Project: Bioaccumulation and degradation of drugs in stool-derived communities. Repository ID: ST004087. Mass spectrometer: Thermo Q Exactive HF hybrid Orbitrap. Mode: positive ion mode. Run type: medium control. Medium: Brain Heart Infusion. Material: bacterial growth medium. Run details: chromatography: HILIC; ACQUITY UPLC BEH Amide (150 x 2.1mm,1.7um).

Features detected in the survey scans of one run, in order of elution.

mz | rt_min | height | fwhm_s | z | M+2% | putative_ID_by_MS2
244.1293 | 2.81 | 7.2e6 | 2 | 1 | - |
106.0502 | 2.81 | 6.9e6 | 2 | 1 | - | C3H7NO3 [M+H]+
74.0969 | 2.81 | 4.4e6 | 2 | - | - |
229.1183 | 2.82 | 8.8e7 | 5 | 1 | 1 |
159.1492 | 2.82 | 3.5e7 | 2 | 1 | - | C8H19N2O+
238.0922 | 2.82 | 3.3e6 | 2 | 1 | 5 |
114.0916 | 2.82 | 2.8e6 | 8 | - | - | C6H12NO+
151.0793 | 2.82 | 9.6e6 | 2 | 1 | - |
133.0609 | 2.82 | 5.7e6 | 2 | 1 | - |
229.1289 | 2.83 | 2.1e7 | 2 | 1 | 3 |
176.0667 | 2.83 | 1.1e7 | 2 | 1 | 1 |
188.1758 | 2.84 | 2.6e7 | 2 | 1 | - | N1-Acetylspermidine, C9H21N3O [M+H]+
74.0969 | 2.84 | 4.5e6 | 2 | - | - |
176.1030 | 2.84 | 3.5e6 | 2 | 1 | - |
203.1503 | 2.85 | 3.3e8 | 3 | 1 | - | Symmetric dimethylarginine, C8H18N4O2 [M+H]+
204.1477 | 2.85 | 4.7e6 | 3 | 1 | - |
260.1970 | 2.86 | 4.6e6 | 2 | 1 | - | C12H26N3O3+
203.1392 | 2.88 | 2.7e6 | 4 | 1 | - | C9H19N2O3+
357.2496 | 2.88 | 5.3e6 | 2 | 1 | - |
74.0969 | 2.88 | 4.7e6 | 4 | - | - |
179.1284 | 2.89 | 7.6e6 | 2 | 2 | - |
351.1584 | 2.89 | 4.2e6 | 2 | 1 | 5 |
175.1441 | 2.90 | 5.9e7 | 2 | 1 | - | N6,N6-Dimethyllysine, C8H18N2O2 [M+H]+
272.1353 | 2.90 | 9.1e6 | 2 | 1 | - | C10H18N5O4+
124.0870 | 2.90 | 6.4e6 | 2 | - | - | C6H10N3+
225.1233 | 2.91 | 3.2e6 | 2 | 1 | - | C11H17N2O3+
189.1597 | 2.91 | 1.5e8 | 2 | 1 | - | Nepsilon,nepsilon,nepsilon-trimethyllysine, C9H20N2O2 [M+H]+
124.0870 | 2.92 | 1.1e7 | 3 | 1 | - | C6H10N3+
114.0915 | 2.94 | 3.0e6 | 7 | - | - | C6H12NO+
170.0923 | 2.95 | 4.3e8 | 3 | 1 | - |
205.1547 | 2.95 | 1.6e7 | 2 | 1 | - | C9H21N2O3+
171.0897 | 2.95 | 4.2e6 | 3 | 1 | - |
241.1295 | 2.96 | 3.7e7 | 2 | 1 | 1 | Anserine, C10H16N4O3 [M+H]+
182.1629 | 2.96 | 1.8e7 | 2 | 1 | - |
175.1189 | 2.96 | 4.2e6 | 2 | 1 | - | Arginine, C6H14N4O2 [M+H]+
156.0767 | 2.97 | 2.2e8 | 4 | 1 | - |
110.0715 | 2.97 | 2.1e7 | 4 | 1 | 1 | C5H8N3+
155.1631 | 2.98 | 1.5e7 | 2 | 1 | - |
147.1128 | 2.98 | 5.1e6 | 2 | 1 | - |
227.1138 | 2.98 | 3.6e6 | 2 | 1 | - | Carnosine, C9H14N4O3 [M+H]+
138.1365 | 2.98 | 2.8e6 | 2 | - | - |
302.1346 | 2.98 | 3.4e6 | 5 | 1 | - | C12H20N3O6+
74.0969 | 3.00 | 4.9e6 | 13 | - | - |
290.1459 | 3.04 | 7.2e6 | 2 | 1 | - |
157.0608 | 3.05 | 7.2e6 | 8 | - | - |
151.0353 | 3.08 | 8.7e6 | 3 | 1 | 15 |
114.0915 | 3.10 | 3.3e6 | 4 | - | - | C6H12NO+
118.0864 | 3.10 | 2.8e6 | 28 | - | - |
114.0916 | 3.14 | 3.3e6 | 5 | - | - | C6H12NO+
74.0969 | 3.18 | 4.7e6 | 5 | - | - |
114.0916 | 3.26 | 3.6e6 | 5 | - | - | C6H12NO+
74.0969 | 3.28 | 4.9e6 | 7 | - | - |
141.9587 | 3.29 | 3.3e6 | 14 | 1 | - |
182.9852 | 3.33 | 6.9e6 | 40 | - | - |
74.0969 | 3.33 | 5.0e6 | 5 | - | - |
114.0916 | 3.35 | 3.7e6 | 5 | - | - | C6H12NO+
61.0402 | 3.38 | 2.8e6 | 12 | - | - |
114.0916 | 3.39 | 3.9e6 | 3 | - | - | C6H12NO+
141.9587 | 3.44 | 2.9e6 | 16 | - | - |
61.0402 | 3.44 | 2.7e6 | 7 | - | - |
61.0402 | 3.55 | 2.6e6 | 3 | - | - |
